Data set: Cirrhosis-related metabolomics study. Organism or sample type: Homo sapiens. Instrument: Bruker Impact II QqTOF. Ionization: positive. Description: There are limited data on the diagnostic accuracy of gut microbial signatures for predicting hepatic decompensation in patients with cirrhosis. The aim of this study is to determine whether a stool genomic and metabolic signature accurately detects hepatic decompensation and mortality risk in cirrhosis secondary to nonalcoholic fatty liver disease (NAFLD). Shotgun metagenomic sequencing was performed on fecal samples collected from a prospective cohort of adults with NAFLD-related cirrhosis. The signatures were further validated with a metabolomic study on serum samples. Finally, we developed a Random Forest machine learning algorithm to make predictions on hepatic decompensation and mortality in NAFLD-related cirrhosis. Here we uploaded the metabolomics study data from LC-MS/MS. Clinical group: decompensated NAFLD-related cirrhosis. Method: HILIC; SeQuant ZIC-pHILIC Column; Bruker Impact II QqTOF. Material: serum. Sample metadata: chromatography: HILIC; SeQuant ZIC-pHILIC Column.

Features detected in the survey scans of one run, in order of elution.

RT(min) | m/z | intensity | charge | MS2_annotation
9.84 | 145.050 | 1.9e4 | 1 |
9.84 | 203.053 | 1.8e4 | 1 |
9.84 | 733.332 | 1.8e4 | 2 |
9.84 | 270.119 | 1.0e4 | - |
9.84 | 85.028 | 7.5e3 | - |
9.84 | 127.040 | 5.8e3 | - |
9.84 | 189.124 | 5.3e3 | - |
9.84 | 97.028 | 4.2e3 | - |
9.89 | 146.093 | 4.7e3 | - | C5H12N3O2+
9.89 | 175.072 | 3.8e3 | - |
9.89 | 116.071 | 3.3e3 | - |
9.94 | 169.037 | 3.9e4 | - |
9.94 | 171.077 | 1.1e4 | 1 |
9.94 | 134.082 | 5.3e3 | - |
9.99 | 120.066 | 9.5e4 | 1 | C4H10NO3+
9.99 | 102.055 | 1.6e4 | - |
9.99 | 74.060 | 1.3e4 | - |
9.99 | 432.172 | 6.3e3 | - |
9.99 | 264.119 | 5.0e3 | - |
10.04 | 360.150 | 3.7e4 | 1 |
10.04 | 462.183 | 2.5e4 | 1 |
10.04 | 325.113 | 2.2e4 | 1 |
10.04 | 190.119 | 7.9e3 | - |
10.04 | 365.106 | 6.5e3 | - |
10.04 | 259.093 | 5.9e3 | 1 | C10H15N2O6+
10.09 | 489.194 | 1.2e4 | 1 |
10.09 | 131.119 | 7.4e3 | - |
10.09 | 203.114 | 4.4e3 | - |
10.19 | 169.059 | 5.7e3 | - |
10.24 | 147.077 | 1.1e6 | 1 | C5H10N2O3 [M+H]+
10.24 | 130.050 | 6.9e5 | 1 |
10.24 | 84.044 | 3.2e4 | - |
10.24 | 101.071 | 3.0e4 | 1 |
10.24 | 118.062 | 3.0e4 | - | C3H8N3O2+
10.24 | 212.096 | 9.5e3 | 1 |
10.24 | 229.119 | 6.8e3 | 1 |
10.34 | 76.039 | 2.1e4 | - |
10.34 | 711.071 | 1.4e4 | 1 |
10.34 | 605.065 | 9.3e3 | - |
10.34 | 607.062 | 9.2e3 | 1 |
10.34 | 658.067 | 7.9e3 | - |
10.34 | 660.064 | 7.8e3 | - |
10.34 | 198.098 | 7.6e3 | 1 |
10.34 | 717.062 | 7.5e3 | 1 |
10.34 | 606.064 | 7.5e3 | - |
10.34 | 709.074 | 7.1e3 | - |
10.34 | 662.061 | 5.9e3 | 1 |
10.34 | 603.067 | 4.7e3 | - |
10.34 | 219.099 | 4.4e3 | - |
10.34 | 656.070 | 4.3e3 | - |
10.34 | 604.066 | 4.1e3 | - |
10.34 | 499.058 | 3.8e3 | - |
10.34 | 792.572 | 3.7e3 | - |
10.34 | 793.572 | 3.4e3 | - |
10.34 | 794.571 | 3.0e3 | 1 |
10.34 | 113.108 | 3.0e3 | - |
10.39 | 137.072 | 4.0e4 | 1 |
10.39 | 713.067 | 1.8e4 | 1 |
10.39 | 150.077 | 7.2e3 | - |
10.39 | 497.062 | 3.0e3 | - |
10.44 | 126.023 | 1.2e4 | - |
10.49 | 176.104 | 4.4e5 | 1 | Citrulline, C6H13N3O3 [M+H]+
10.49 | 159.077 | 3.2e5 | 1 |
10.49 | 133.061 | 1.2e5 | 1 |
10.49 | 113.072 | 1.8e4 | - | C5H9N2O+
10.49 | 87.055 | 1.2e4 | - |
10.49 | 175.072 | 1.1e4 | - |
10.49 | 115.087 | 8.1e3 | - |
10.49 | 116.071 | 7.3e3 | - |
10.49 | 280.139 | 6.1e3 | - | C11H22NO7+
10.49 | 116.035 | 5.9e3 | - |
10.49 | 70.065 | 5.2e3 | - |
10.49 | 130.099 | 5.1e3 | - |
10.49 | 147.023 | 4.4e3 | - |
10.49 | 114.055 | 4.0e3 | - |
10.49 | 262.128 | 3.2e3 | - |
10.54 | 179.056 | 1.1e5 | 1 |
10.54 | 197.066 | 6.2e4 | 1 | C6H13O7+
10.54 | 133.050 | 5.3e4 | - |
10.54 | 214.093 | 3.4e4 | 1 | C6H16NO7+
10.54 | 115.039 | 7.2e3 | - |
10.54 | 125.024 | 6.0e3 | - |
10.54 | 155.043 | 3.6e3 | - |
10.54 | 294.155 | 2.9e3 | 1 |
10.54 | 73.028 | 2.8e3 | - |
10.59 | 106.050 | 8.6e4 | 1 |
10.59 | 148.061 | 5.0e4 | 1 | glutamic acid, C5H9NO4 [M+H]+
10.59 | 302.109 | 4.2e3 | - |
10.64 | 145.051 | 5.6e3 | - |
10.64 | 234.098 | 3.2e3 | - |
10.69 | 276.119 | 3.1e4 | - | C10H18N3O6+
10.69 | 219.048 | 2.5e4 | 1 |
10.69 | 223.093 | 5.9e3 | - | C7H15N2O6+
10.69 | 415.106 | 5.3e3 | 1 |
10.69 | 252.109 | 3.1e3 | - | C9H18NO7+
10.74 | 205.083 | 3.7e3 | - | C7H13N2O5+
10.78 | 134.046 | 6.4e3 | - | C4H7NO4 [M+H]+
10.78 | 263.085 | 2.9e3 | - |
10.87 | 191.067 | 3.5e3 | - |
10.90 | 176.067 | 9.5e3 | - |
10.95 | 198.098 | 1.2e4 | 1 |
10.95 | 203.053 | 3.7e3 | - |
10.96 | 309.129 | 1.4e4 | 1 | C11H21N2O8+
11.17 | 247.140 | 2.9e3 | - |
11.24 | 212.077 | 5.6e3 | 1 | C6H14NO7+
11.28 | 217.033 | 3.5e3 | - |
11.53 | 370.074 | 3.3e3 | - |
12.00 | 241.031 | 4.7e4 | 1 | Cystine, C6H12N2O4S2 [M+H]+
12.00 | 151.984 | 2.9e3 | - |
12.01 | 156.078 | 2.5e4 | 1 | histidine, C6H9N3O2 [M+H]+
12.01 | 110.072 | 4.6e3 | - |
12.20 | 298.052 | 3.8e3 | 1 |
12.50 | 171.096 | 5.1e3 | - |
12.58 | 170.093 | 5.5e4 | - | C7H12N3O2+
12.73 | 133.029 | 3.9e4 | - |
12.73 | 248.021 | 3.2e3 | - |
12.78 | 315.232 | 3.4e3 | 1 | C21H31O2+
12.78 | 593.005 | 3.0e3 | 1 |
13.01 | 170.093 | 4.1e4 | 1 | C7H12N3O2+
13.09 | 156.078 | 2.1e4 | - | histidine, C6H9N3O2 [M+H]+
14.40 | 203.151 | 1.9e4 | 1 | Symmetric dimethylarginine, C8H18N4O2 [M+H]+
14.52 | 189.160 | 9.6e3 | 1 | C9H21N2O2+
14.75 | 175.145 | 3.8e3 | - |
15.34 | 161.129 | 4.1e3 | - |
15.45 | 724.724 | 5.3e3 | 2 |
15.53 | 726.225 | 3.0e3 | 1 |
15.69 | 309.166 | 4.4e3 | - | C12H25N2O7+
16.02 | 295.150 | 3.1e3 | - |
16.12 | 147.114 | 2.2e5 | 1 |
16.12 | 130.087 | 8.6e4 | 1 | C6H12NO2+
16.12 | 129.103 | 4.3e3 | - |
16.17 | 84.081 | 8.6e3 | 1 |
16.24 | 567.933 | 6.9e3 | 1 |
16.30 | 550.906 | 1.3e4 | 1 |
16.56 | 115.087 | 1.2e4 | - |
16.58 | 116.071 | 4.3e4 | - |
16.58 | 133.098 | 6.5e4 | 1 | C5H13N2O2+
16.58 | 70.065 | 3.5e3 | - |
16.62 | 117.074 | 3.1e3 | - |
17.00 | 175.120 | 7.9e4 | 1 | C6H15N4O2+
17.14 | 197.102 | 1.0e4 | 1 |
17.19 | 486.977 | 4.1e3 | - |
17.24 | 219.083 | 8.0e3 | - |
17.29 | 788.004 | 3.1e3 | 2 |
17.34 | 501.996 | 3.9e3 | 1 |
17.39 | 104.992 | 9.0e5 | 1 |
17.39 | 172.980 | 1.1e4 | - |
17.39 | 90.977 | 5.6e3 | - |
17.44 | 254.983 | 2.9e4 | 1 |
17.44 | 631.006 | 6.1e3 | 1 |
17.44 | 959.017 | 5.3e3 | 2 |
17.49 | 638.014 | 1.7e4 | 1 |
17.49 | 672.008 | 6.8e3 | 2 |
17.49 | 911.008 | 5.3e3 | 1 |
17.49 | 754.513 | 4.8e3 | 1 |
17.49 | 1000.020 | 4.4e3 | 1 |
17.49 | 877.517 | 3.9e3 | 1 |
17.54 | 268.999 | 1.0e6 | 1 |
17.54 | 186.996 | 7.2e5 | 1 |
17.54 | 515.009 | 3.5e5 | 1 |
17.54 | 433.005 | 3.1e5 | 1 |
17.54 | 597.012 | 1.9e5 | 1 |
17.54 | 351.002 | 1.2e5 | 1 |
17.54 | 679.015 | 1.2e5 | 1 |
17.54 | 925.023 | 2.9e4 | 1 |
17.54 | 500.993 | 2.7e4 | - |
17.54 | 720.017 | 2.6e4 | 1 |
17.54 | 418.989 | 1.7e4 | - |
17.54 | 664.999 | 1.4e4 | 1 |
17.54 | 829.006 | 1.1e4 | 1 |
17.54 | 105.005 | 1.1e4 | - |
17.54 | 713.010 | 9.4e3 | 1 |
17.54 | 884.525 | 8.1e3 | 1 |
17.54 | 679.518 | 7.7e3 | 1 |
17.54 | 925.524 | 6.9e3 | 2 |
17.54 | 918.015 | 6.6e3 | 1 |
17.54 | 966.527 | 5.2e3 | 1 |
17.54 | 993.012 | 4.6e3 | 1 |
17.54 | 336.986 | 4.2e3 | 1 |
17.54 | 836.516 | 4.1e3 | 1 |
17.54 | 597.515 | 3.2e3 | - |
17.59 | 761.019 | 8.9e4 | 1 |
17.59 | 843.022 | 6.6e4 | 1 |
17.59 | 802.021 | 2.4e4 | 1 |
17.59 | 884.023 | 1.6e4 | 1 |
17.59 | 269.018 | 1.4e4 | - |
17.59 | 761.521 | 1.1e4 | 1 |
17.59 | 802.523 | 1.1e4 | 1 |
17.59 | 966.027 | 9.8e3 | 1 |
17.59 | 720.519 | 9.4e3 | 2 |
17.59 | 836.015 | 8.7e3 | 1 |
17.59 | 918.518 | 3.5e3 | 1 |
17.63 | 754.011 | 1.1e4 | 1 |
17.63 | 795.013 | 1.0e4 | 2 |
17.63 | 843.524 | 9.6e3 | 2 |
17.63 | 877.015 | 8.7e3 | - |
17.63 | 187.011 | 8.3e3 | - |
17.63 | 638.516 | 6.2e3 | - |
17.63 | 713.510 | 3.7e3 | 1 |
17.69 | 582.996 | 1.7e4 | 1 |
17.69 | 123.003 | 5.7e3 | - |
17.73 | 81.031 | 1.4e4 | - |
17.73 | 747.002 | 1.3e4 | - |
17.73 | 106.997 | 4.3e3 | - |
18.06 | 530.983 | 2.6e4 | 1 |
18.06 | 448.980 | 2.6e4 | 1 |
18.06 | 612.986 | 1.8e4 | 1 |
18.06 | 694.989 | 1.1e4 | 1 |
18.06 | 776.991 | 6.5e3 | 1 |
18.06 | 598.970 | 6.0e3 | 1 |
18.06 | 680.974 | 4.6e3 | 1 |
18.06 | 762.976 | 4.5e3 | 1 |
18.06 | 858.997 | 4.2e3 | - |
18.06 | 844.981 | 3.2e3 | - |
18.11 | 120.967 | 5.0e4 | 1 |
18.11 | 284.972 | 4.6e4 | 1 |
18.11 | 202.970 | 3.7e4 | 1 |
18.11 | 366.976 | 1.3e4 | 1 |
18.11 | 516.968 | 7.8e3 | 1 |
18.11 | 710.962 | 6.1e3 | 1 |
18.11 | 434.964 | 5.3e3 | 1 |
18.11 | 270.957 | 5.0e3 | - |
18.11 | 792.966 | 3.8e3 | - |
18.16 | 546.957 | 1.5e4 | 1 |
18.16 | 628.960 | 9.0e3 | 1 |
18.16 | 532.941 | 6.2e3 | 1 |
18.16 | 696.946 | 3.6e3 | 1 |
18.21 | 218.944 | 1.6e4 | 1 |
18.21 | 300.946 | 1.5e4 | 1 |
18.21 | 464.953 | 1.2e4 | 1 |
18.21 | 382.950 | 6.8e3 | 1 |
18.21 | 614.945 | 4.3e3 | 1 |
18.21 | 644.933 | 4.1e3 | - |
18.26 | 562.931 | 6.6e3 | 1 |
18.26 | 480.928 | 5.8e3 | 1 |
18.30 | 136.941 | 7.2e4 | 1 |
18.30 | 316.920 | 5.8e3 | - |
18.30 | 450.938 | 4.5e3 | 1 |
18.30 | 548.915 | 4.4e3 | 1 |
18.30 | 286.931 | 4.0e3 | - |
18.35 | 398.924 | 3.4e3 | - |
18.35 | 578.904 | 3.3e3 | 1 |
18.35 | 466.912 | 2.9e3 | 1 |
18.40 | 234.918 | 4.1e3 | - |
18.51 | 122.925 | 6.8e3 | - |
18.56 | 156.043 | 2.9e3 | - |
19.55 | 724.881 | 4.1e3 | 1 |
20.11 | 735.824 | 3.8e3 | - |
21.19 | 118.087 | 3.6e3 | - |
22.98 | 83.022 | 6.6e3 | - |
28.23 | 228.196 | 7.4e3 | - | C13H26NO2+
29.51 | 73.065 | 3.0e3 | - |
